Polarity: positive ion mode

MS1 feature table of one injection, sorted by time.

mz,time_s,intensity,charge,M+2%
96.045,34,7.3e3,-,-
102.055,34,5.5e3,-,-
218.034,34,5.3e3,-,-
234.012,35,1.7e4,-,-
87.027,35,1.2e4,-,-
435.027,35,5.2e3,-,-
324.044,35,5.8e4,1,5
313.051,35,1.1e4,-,-
308.067,35,6.1e3,-,-
422.017,35,6.0e3,-,-
265.023,35,2.5e4,-,-
460.080,35,5.8e3,-,-
340.016,35,5.3e3,-,-
409.001,36,3.1e4,1,-
193.003,36,2.6e4,-,-
199.108,36,9.2e3,-,-
341.057,36,6.7e3,-,-
401.060,36,6.0e3,-,-
110.034,36,4.2e4,-,-
137.898,36,3.8e4,-,-
357.037,36,3.7e4,1,-
272.970,36,3.1e4,-,-
374.025,36,2.7e4,1,-
205.021,36,2.7e4,-,-
311.030,36,2.6e4,-,-
156.020,36,1.3e4,2,-
120.019,36,1.2e4,-,-
108.514,36,7.6e3,-,-
138.671,36,6.9e3,-,-
358.046,36,6.7e3,-,-
292.000,36,6.2e3,2,-
94.040,36,5.6e3,-,-
117.519,36,9.3e3,-,-
239.006,36,6.1e3,-,-
166.073,37,2.4e4,-,-
229.155,38,1.0e4,-,-
110.008,38,1.7e4,-,-
236.073,38,1.1e4,-,-
214.918,38,6.5e3,-,-
229.152,39,9.1e3,-,-
294.100,40,5.3e3,-,-
283.124,40,3.3e4,-,-
282.291,40,1.4e4,-,-
281.020,40,6.4e3,-,-
172.016,41,3.1e4,2,-
288.962,41,2.1e4,-,-
250.025,41,1.6e4,-,-
125.517,41,9.5e3,-,-
262.044,41,6.1e3,-,-
281.017,41,5.7e3,-,-
229.976,41,5.5e3,-,-
320.030,41,4.8e4,1,-
153.330,41,2.8e4,-,-
510.011,41,2.3e4,1,-
232.013,41,1.9e4,1,-
366.035,41,1.9e4,1,-
361.032,41,1.8e4,-,-
472.063,41,1.6e4,-,-
181.020,41,1.6e4,-,-
449.071,41,1.2e4,1,-
255.006,41,1.1e4,2,-
338.041,41,1.1e4,-,-
418.002,41,1.1e4,-,-
358.994,41,1.1e4,1,-
278.020,41,9.6e3,-,-
389.026,41,9.4e3,1,9
455.950,41,8.7e3,1,-
293.018,41,8.6e3,-,-
327.043,41,8.6e3,-,-
135.031,41,8.6e3,-,-
487.018,41,7.7e3,-,-
532.997,41,7.6e3,-,-
248.033,41,7.6e3,2,-
494.035,41,7.3e3,-,-
495.050,41,7.0e3,-,-
116.511,41,6.6e3,-,-
252.965,41,6.4e3,-,-
227.035,41,5.8e3,-,-
440.994,41,5.8e3,-,-
306.973,41,5.5e3,-,-
130.050,41,4.9e4,-,-
221.014,41,1.2e4,-,-
269.529,41,9.4e3,-,-
237.995,41,6.9e3,-,-
209.021,41,6.5e3,-,-
336.002,41,5.8e3,-,-
257.063,41,5.6e3,-,-
350.058,41,5.5e3,-,-
253.985,41,5.5e3,-,-
270.030,41,5.4e3,-,-
167.996,42,7.6e3,-,-
84.044,42,7.1e3,-,-
241.156,42,6.8e3,-,-
241.153,42,6.9e3,-,-
296.032,42,5.9e3,-,-
174.992,45,8.6e3,-,-
128.951,45,1.6e4,-,-
142.976,46,8.7e3,-,-
160.987,46,8.0e3,-,-
236.070,46,1.5e4,-,-
159.969,46,8.5e3,-,-
273.955,46,5.2e3,-,-
156.041,46,5.7e3,-,-
128.019,47,1.5e4,-,-
118.122,47,5.3e3,-,-
206.048,47,1.3e4,-,-
171.534,48,1.9e4,2,-
162.529,48,1.5e4,-,-
346.020,48,9.0e3,-,-
380.995,48,8.6e3,-,-
210.021,48,6.8e3,-,-
196.986,48,6.4e3,1,-
218.151,48,5.5e3,-,-
113.035,48,3.2e4,-,-
313.051,48,1.3e4,1,20
264.051,48,9.5e3,2,-
192.007,48,8.2e3,-,-
347.038,48,6.8e3,-,-
236.995,48,5.4e3,-,-
203.008,49,1.3e4,-,-
269.160,49,1.5e4,1,-
203.150,49,8.1e3,-,-
213.123,50,6.0e3,-,-
152.056,50,3.0e4,-,-
746.107,50,5.1e3,1,-
464.097,51,4.6e4,1,3
562.066,51,1.0e4,1,12
220.029,51,9.8e3,-,-
280.092,51,7.9e3,-,-
279.092,51,6.7e3,-,-
708.163,51,6.5e3,1,-
527.093,51,6.1e3,1,-
364.065,51,5.6e3,-,-
746.113,51,5.4e3,1,-
118.066,51,4.6e4,-,-
204.064,51,4.5e4,1,-
121.064,51,3.4e4,1,-
683.117,51,1.4e4,1,-
645.167,51,1.4e4,1,7
620.121,51,1.2e4,1,7
499.074,51,1.2e4,-,-
117.057,51,1.2e4,-,-
109.064,51,1.2e4,-,-
250.057,51,1.1e4,-,-
448.118,51,8.1e3,1,26
107.049,51,6.9e3,-,-
165.288,51,6.9e3,-,-
451.573,51,6.4e3,2,-
510.102,51,6.1e3,-,-
282.006,51,5.6e3,-,-
582.175,51,1.3e4,-,-
499.069,51,1.2e4,1,-
103.054,51,1.2e4,-,-
326.123,51,1.1e4,-,-
250.054,51,1.1e4,-,-
417.073,51,5.7e3,-,-
226.046,51,5.5e3,-,-
485.055,51,5.3e3,-,-
317.999,51,1.8e4,1,-
77.039,51,8.9e3,-,-
349.986,51,6.2e3,-,-
283.024,52,1.6e4,-,-
230.187,52,2.1e4,-,-
327.031,53,1.9e4,-,-
248.149,53,5.1e4,1,-
351.122,53,1.9e4,1,-
482.216,54,6.1e3,1,-
432.239,54,3.4e4,1,-
301.143,54,2.6e4,1,-
347.149,54,1.8e4,1,3
319.153,54,1.7e4,-,-
399.112,54,1.3e4,1,-
470.184,54,9.4e3,-,-
364.138,54,6.8e3,1,-
491.121,54,5.1e3,1,27
454.215,55,5.4e3,-,-
405.191,55,5.1e3,1,-
322.076,55,1.3e4,-,-
344.058,55,9.9e3,1,-
189.007,55,1.7e4,-,-
360.024,55,8.0e3,-,-
180.517,55,5.5e3,-,-
189.522,56,5.4e3,-,-
279.096,56,6.5e3,-,-
160.987,57,7.1e3,-,-
273.955,57,6.5e3,-,-
176.038,57,9.5e3,-,-
275.090,58,6.0e3,-,-
364.140,59,1.9e4,-,-
331.173,59,1.4e4,1,-
451.212,59,8.1e3,1,-
607.281,59,5.9e3,1,-
285.165,59,5.5e3,1,19
341.136,59,5.4e3,-,-
470.185,59,5.7e4,1,-
399.113,59,4.2e4,-,-
454.219,59,2.3e4,1,6
416.259,59,2.2e4,1,21
462.200,59,1.6e4,2,-
234.065,59,1.4e4,1,-
